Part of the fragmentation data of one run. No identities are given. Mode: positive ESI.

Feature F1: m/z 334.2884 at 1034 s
strong (>30%): 317.296 316.316 305.129 280.257 223.121
medium (5-30%): 318.324 306.304 303.253 302.371 299.202 298.310 293.136 291.178 289.302 288.281 281.300 279.250 278.197 277.132 275.090 271.255 268.945 246.129 241.132 197.038 191.199 189.107 152.028 151.100 95.125
weak (<5%): 292.285 229.218 211.191 194.248 175.182 141.126

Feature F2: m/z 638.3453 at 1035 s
strong (>30%): 582.251
medium (5-30%): 581.247 526.188 525.184 394.093 393.090
weak (<5%): 592.157 497.866 470.124 469.122 353.207 337.025 252.084 234.178

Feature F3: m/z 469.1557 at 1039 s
strong (>30%): 452.336 451.255 439.131 383.109
medium (5-30%): 413.079 397.290 375.273 235.066
weak (<5%): 462.232 460.750 453.308 441.326 439.993 434.522 433.333 427.495 424.369 423.313 411.283 405.163 401.196 395.280 383.896 378.198 341.218 329.336 313.141 298.212 279.206 244.130 217.118

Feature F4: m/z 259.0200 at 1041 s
strong (>30%): 241.185
medium (5-30%): 228.977 199.105 185.138 173.136 161.140 159.129 145.112
weak (<5%): 241.979 213.220 203.155 177.088 175.097 171.168 165.142 157.104 147.060 143.172 125.100 117.069 83.064

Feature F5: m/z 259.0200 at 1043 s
strong (>30%): 241.156
medium (5-30%): 228.976 185.136 173.111 159.070 145.030
weak (<5%): 241.761 213.212 199.118 177.009 171.079 161.162 157.118 147.068 143.110 125.160 117.086

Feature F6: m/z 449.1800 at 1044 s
strong (>30%): 418.142 393.104 392.131 362.070 336.046 176.968
medium (5-30%): 431.375 419.177 417.182 391.146 388.207 363.150 361.124 337.151 335.043 306.111 280.091 258.977 243.160 240.978 224.027 223.123 216.162 215.163 179.011 177.974 147.013
weak (<5%): 432.429 279.075 272.264 259.935 242.163 165.054 160.063 148.023 116.986

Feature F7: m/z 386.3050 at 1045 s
strong (>30%): 386.304 311.087
medium (5-30%): 370.088 368.346 365.276 357.657 302.015 265.327 165.869

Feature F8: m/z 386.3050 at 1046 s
strong (>30%): 369.233 368.251 331.164
medium (5-30%): 370.155 351.274 341.312 340.377 327.178 323.314 314.313 305.325 299.235 281.331 260.179 241.164
weak (<5%): 378.374 358.359 355.220 344.263 331.772 326.261 322.375 312.667 309.286 298.307 289.259 283.244 271.278 262.191 261.300 242.147 200.082 189.182 184.237 183.153 181.179

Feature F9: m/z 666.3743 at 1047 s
strong (>30%): 621.315 509.189
medium (5-30%): 565.252 453.125 433.157 335.180 279.116 271.208
weak (<5%): 223.054 215.145 213.165

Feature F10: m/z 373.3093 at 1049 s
strong (>30%): 228.152 182.134
medium (5-30%): 357.059 356.218 355.196 328.183 327.361 317.187 227.155 212.104 211.017 175.020 165.175 157.138 147.074 133.076
weak (<5%): 364.861 345.357 341.330 337.399 329.191 318.333 314.180 313.307 309.381 299.255 287.234 242.174 229.209 193.096 177.197 149.145 137.137 131.070 119.104 91.098

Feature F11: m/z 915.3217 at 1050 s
strong (>30%): 469.062
medium (5-30%): 898.575 897.308 872.953 870.717 868.502 833.279 827.291 814.886 799.533 709.153 708.220 635.077 597.255 591.365 502.148 499.670 345.080 296.365 267.030
weak (<5%): 545.222 419.228

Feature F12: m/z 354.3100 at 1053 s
strong (>30%): 337.305 336.277 267.043 175.193 103.099
medium (5-30%): 345.429 338.369 325.137 322.176 319.236 309.249 308.209 300.258 298.221 296.183 282.193 280.275 148.014 101.096
weak (<5%): 339.138 318.270 316.273 312.034 294.008 281.176 269.213 247.906 244.188 237.050 226.056 209.179 201.053 194.215 184.238 153.015 138.954

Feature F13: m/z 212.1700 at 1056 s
strong (>30%): 195.093 194.141 177.102
medium (5-30%): 159.032 149.080
weak (<5%): 176.158 135.098 133.109 99.057 85.082

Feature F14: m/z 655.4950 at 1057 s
strong (>30%): 638.403 637.571 599.344
medium (5-30%): 647.748 646.749 633.055 611.493 610.331 596.592 545.411 541.954 536.089 525.322 494.321 487.355 478.395 310.922 273.717
weak (<5%): 644.558 639.192 600.377 583.337 546.997 546.012 531.456 463.660 461.660 436.330 413.265 412.366 294.211 241.765 240.106 239.148 169.139 168.167

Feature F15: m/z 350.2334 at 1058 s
strong (>30%): 333.284 332.309
medium (5-30%): 322.217 321.215 318.211 315.304 314.243 308.200 304.231 295.113 294.337 277.223 274.195 258.108 250.293 236.175 207.090 205.132 204.099 194.167 184.217
weak (<5%): 292.316 290.165 288.291 276.305 272.952 252.251 249.185 221.162 212.208 168.063 163.111 150.085 146.076 138.980 138.153

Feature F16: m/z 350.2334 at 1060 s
strong (>30%): 333.309 332.291
medium (5-30%): 323.085 322.186 315.366 314.175 306.292 305.304 294.171 290.133 250.120 247.105 238.052 233.128 207.194 205.179 201.115 193.239 164.121 150.036
weak (<5%): 309.085 304.222 294.930 292.275 291.025 286.198 280.138 277.212 270.171 224.191 196.122 179.148 171.079 166.191 148.999 134.110

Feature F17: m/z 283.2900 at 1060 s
strong (>30%): 266.258 248.247
medium (5-30%): 236.829 121.104 114.092 110.106

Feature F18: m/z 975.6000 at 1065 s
strong (>30%): 489.350 488.307 487.264 432.210 431.192 376.148 375.131
medium (5-30%): 433.240 377.142 320.114 319.046 262.993
weak (<5%): 490.396 321.154 264.116

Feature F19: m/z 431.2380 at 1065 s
strong (>30%): 375.175 319.111
medium (5-30%): 263.049
weak (<5%): 431.235

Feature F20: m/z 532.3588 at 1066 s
strong (>30%): 431.238 375.175
medium (5-30%): 487.301 319.111
weak (<5%): 532.360

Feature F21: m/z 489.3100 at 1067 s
strong (>30%): 377.181 376.177
medium (5-30%): 433.245 431.226 375.167 321.117 320.116 319.112 263.042
weak (<5%): 434.249 374.282 339.697 110.034 103.847 97.926

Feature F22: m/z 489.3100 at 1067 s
strong (>30%): 433.256 432.299
medium (5-30%): 377.185 376.213
weak (<5%): 434.109 431.355 375.252

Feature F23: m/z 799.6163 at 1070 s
strong (>30%): 313.383
medium (5-30%): 782.254 773.453 723.616 669.529 488.350 487.386 312.297 295.350

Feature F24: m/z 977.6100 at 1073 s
strong (>30%): 490.287 489.283 488.314 487.281 433.261 432.292 377.143 376.150 375.162
medium (5-30%): 921.485 491.289 435.191 434.236 431.250 379.235 378.125 321.127 320.065 319.186 263.953
weak (<5%): 959.735 922.707 865.528 322.206 266.123 265.043 263.079

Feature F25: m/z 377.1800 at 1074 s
strong (>30%): 377.181 321.118 320.115
medium (5-30%): 319.111 265.054 264.052 263.048
weak (<5%): 375.159

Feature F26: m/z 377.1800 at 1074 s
strong (>30%): 321.116 320.137
medium (5-30%): 319.143
weak (<5%): 265.121 264.065 263.134

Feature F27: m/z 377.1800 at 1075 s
strong (>30%): 321.087 320.090
medium (5-30%): 319.131
weak (<5%): 265.026 264.009 263.024

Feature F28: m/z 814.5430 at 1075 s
strong (>30%): 797.377 490.275 489.309 488.301 487.367 433.269
medium (5-30%): 796.250 795.470 749.478 711.257 696.679 673.492 662.463 630.568 629.685 547.223 475.268 434.267 432.322 431.357 395.410 376.150 375.319 328.137 327.344 325.248 296.282 291.279 290.159 221.274 182.135
weak (<5%): 727.414 622.464 535.543 378.280 329.217

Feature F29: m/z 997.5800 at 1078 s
strong (>30%): 511.289 510.305 509.299
weak (<5%): 941.497

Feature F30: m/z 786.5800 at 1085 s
strong (>30%): 666.753 459.972 431.235 375.157 359.142 352.829 319.098 293.246 282.279 229.145 227.204 202.855 184.077 169.028 160.798 156.908 104.942

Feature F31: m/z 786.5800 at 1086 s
strong (>30%): 300.211 299.222 298.237 282.236
medium (5-30%): 769.433 768.560 488.409 487.356 281.252
weak (<5%): 742.356 731.139 730.404 432.402 431.243 414.916 301.150 283.039 265.264 264.270 247.167 246.255 240.222 227.172

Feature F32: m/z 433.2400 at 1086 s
strong (>30%): 377.157
medium (5-30%): 376.161 320.933 279.199
weak (<5%): 322.918 245.013 222.997 215.109

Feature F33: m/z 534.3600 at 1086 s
strong (>30%): 489.307 433.244 432.240 377.181 376.178
medium (5-30%): 375.179
weak (<5%): 534.363 488.305 414.092 375.139 320.113 313.985 205.032 198.958 190.034

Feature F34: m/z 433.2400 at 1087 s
strong (>30%): 377.141
medium (5-30%): 433.243 376.188 320.957 279.053
weak (<5%): 377.936 375.275 322.932 244.929 227.037 223.083 215.166

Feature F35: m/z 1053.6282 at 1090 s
strong (>30%): 1004.951 997.603 953.584 684.371 683.543 509.309
medium (5-30%): 1036.542 1019.027 995.732 798.467 791.578 621.260 567.824 433.281 405.412 341.083

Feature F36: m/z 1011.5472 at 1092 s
strong (>30%): 1011.542 955.480
medium (5-30%): 899.416
weak (<5%): 996.527 843.356 561.268 543.260

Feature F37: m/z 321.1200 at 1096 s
strong (>30%): 321.118 265.055 264.052
weak (<5%): 263.048

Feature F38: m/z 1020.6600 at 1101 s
strong (>30%): 971.545 965.623 964.537 916.459 534.609 532.430 531.282 511.506
medium (5-30%): 1003.494 1002.736 991.969 985.602 929.895 727.378 721.381 667.268 610.918 560.463 533.436 520.614 485.212

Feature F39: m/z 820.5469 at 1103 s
strong (>30%): 431.238 375.175
medium (5-30%): 487.300 319.111 280.266 263.239
weak (<5%): 316.242 245.228 95.086

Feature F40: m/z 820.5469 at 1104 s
strong (>30%): 487.265 431.223 334.153 280.204
medium (5-30%): 375.135 316.183 263.198 245.168
weak (<5%): 488.288 431.953 298.273

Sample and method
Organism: Mus musculus
Acquired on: LTQ Orbitrap Velos
Study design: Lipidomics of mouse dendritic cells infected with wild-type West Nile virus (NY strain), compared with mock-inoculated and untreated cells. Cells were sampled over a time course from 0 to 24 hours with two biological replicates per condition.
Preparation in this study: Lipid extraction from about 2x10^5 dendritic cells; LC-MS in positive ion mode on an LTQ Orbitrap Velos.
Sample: time: 24 h; treatment: West Nile virus wild type (WNV-NY); method: lipidomics, positive mode, LTQ Orbitrap Velos; material: dendritic cells
Data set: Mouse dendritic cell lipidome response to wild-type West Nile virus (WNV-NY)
